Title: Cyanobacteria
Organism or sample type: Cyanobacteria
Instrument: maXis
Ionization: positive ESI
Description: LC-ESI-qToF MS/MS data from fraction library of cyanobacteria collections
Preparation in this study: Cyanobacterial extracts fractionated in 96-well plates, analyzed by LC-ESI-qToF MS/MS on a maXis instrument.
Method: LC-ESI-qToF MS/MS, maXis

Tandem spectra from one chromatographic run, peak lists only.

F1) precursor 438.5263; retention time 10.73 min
Large (> 15 %): 128.1371	144.0992	149.0216	212.0544	214.2482	220.9289	221.1449	239.2044	242.2825	243.9404	252.8802	273.0598	274.1115	277.1216	291.3035	293.2873	299.2445	306.8874	309.0009	315.1579	335.1448	335.4072	337.3455	369.0260	371.1627	372.2370	376.2142	397.2538	401.3383	406.2174	422.2946	423.3586	436.3210	436.3898	436.9796

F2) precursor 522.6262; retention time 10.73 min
Large (> 15 %): 165.1226	184.8852	200.1003	226.9529	235.1340	239.1305	243.1727	254.0589	270.3150	279.0686	280.0749	282.3097	298.1988	316.1615	316.2256	321.8598	337.9197	362.1875	362.4034	388.8484	389.8429	436.9305	441.2872	442.2969	456.8110	457.0258	479.7500	480.3518	481.3599	485.2848	503.3024	503.3693	506.4238	506.5447	519.5737	520.5856

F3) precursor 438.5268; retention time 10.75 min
Large (> 15 %): 73.1068	158.9638	164.8516	164.9692	184.8887	205.1231	214.2363	238.9121	267.1474	268.2970	277.2409	340.8015	368.7623	371.1590	372.1755	373.1668	377.0524	379.8556	380.3794	381.4049	385.9388	397.0516	400.1311	416.7465	420.3377	421.3373	423.3668	435.3205	436.1003	436.2394

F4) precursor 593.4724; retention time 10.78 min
Large (> 15 %): 138.0297	141.0195	158.9632	167.0722	173.0745	184.8873	199.1331	252.8735	253.0607	307.2201	308.2267	319.2338	320.8637	367.2277	369.8028	374.8876	380.2516	388.8537	388.9006	414.7866	417.3279	430.9109	456.8392	457.2814	457.8364	521.1487	525.2855	525.8117	568.0108	570.4041	585.8464	589.4118	590.4163	590.5314	591.4198	591.4657

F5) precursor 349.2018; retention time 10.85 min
Large (> 15 %): 141.0454	148.0053	212.0504	307.2649	333.3037	347.2505

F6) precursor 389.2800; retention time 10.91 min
Large (> 15 %): 121.0618	150.0291	184.8841	213.8477	223.1263	226.9449	239.2381	243.2506	252.8767	308.2350	319.2281	320.8692	322.9603	345.1211	350.8200	359.2039	360.7683	371.2429	373.2258	373.2589	374.2307	375.2350	387.2417	387.2811

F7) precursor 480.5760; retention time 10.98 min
Large (> 15 %): 172.1132	226.9474	229.2868	268.2645	414.2692	419.3306	441.2966	442.3007	477.3346	478.2039	478.3127

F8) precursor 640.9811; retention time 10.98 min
Small (≤ 15 %): 158.9588	203.1072	284.8180	311.2845	322.1885	329.1636	505.1707	507.1364	536.2271	639.4738 | Large (> 15 %): 105.0866	226.9493	239.1676	242.9188	255.2532	279.1897	283.2649	306.9054	307.2353	307.2786	348.8957	372.1641	386.8387	394.8339	434.8322	483.3359	511.9840	512.5607	566.8842	568.4092	573.4215	578.9299	605.0488	611.9122	638.6613	639.4062

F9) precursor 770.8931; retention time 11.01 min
Small (≤ 15 %): 123.1007	138.0855	142.9383	156.9829	159.9670	228.9537	265.9587	302.2238	307.2408	362.9305	363.1776	401.3830	432.9178	445.0732	501.9158	541.3561	567.8773	633.4722	634.4695	636.8781	639.8400	665.9888	682.1312	685.6080	693.4945	699.4772	704.6030	729.0986	768.4270	768.5052 | Large (> 15 %): 158.9647	226.9494	430.9165	498.9066	566.8907	702.8651

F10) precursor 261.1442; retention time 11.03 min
Large (> 15 %): 102.1231	130.9487	142.1210	151.9494	173.1047	174.9426	190.9763	215.0496	221.1189	248.1369	259.1194	259.2826

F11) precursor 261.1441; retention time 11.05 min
Large (> 15 %): 123.9413	163.0783	173.9541	178.9881	203.2154	208.0042	220.9946	258.7988	259.0486	259.1516

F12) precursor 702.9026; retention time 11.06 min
Small (≤ 15 %): 133.0822	142.9348	174.9373	199.1110	261.1124	271.0778	291.2329	294.8648	294.9913	311.3291	352.9006	364.9283	367.8160	393.1321	403.0597	431.9133	460.4158	502.8305	509.5293	510.2618	566.8853	567.9360	634.4691	669.4760	671.4859	673.5195	699.3870	699.4698	699.5880	700.4592	701.3971 | Large (> 15 %): 158.9631	226.9530	362.9269	430.9166	498.8962
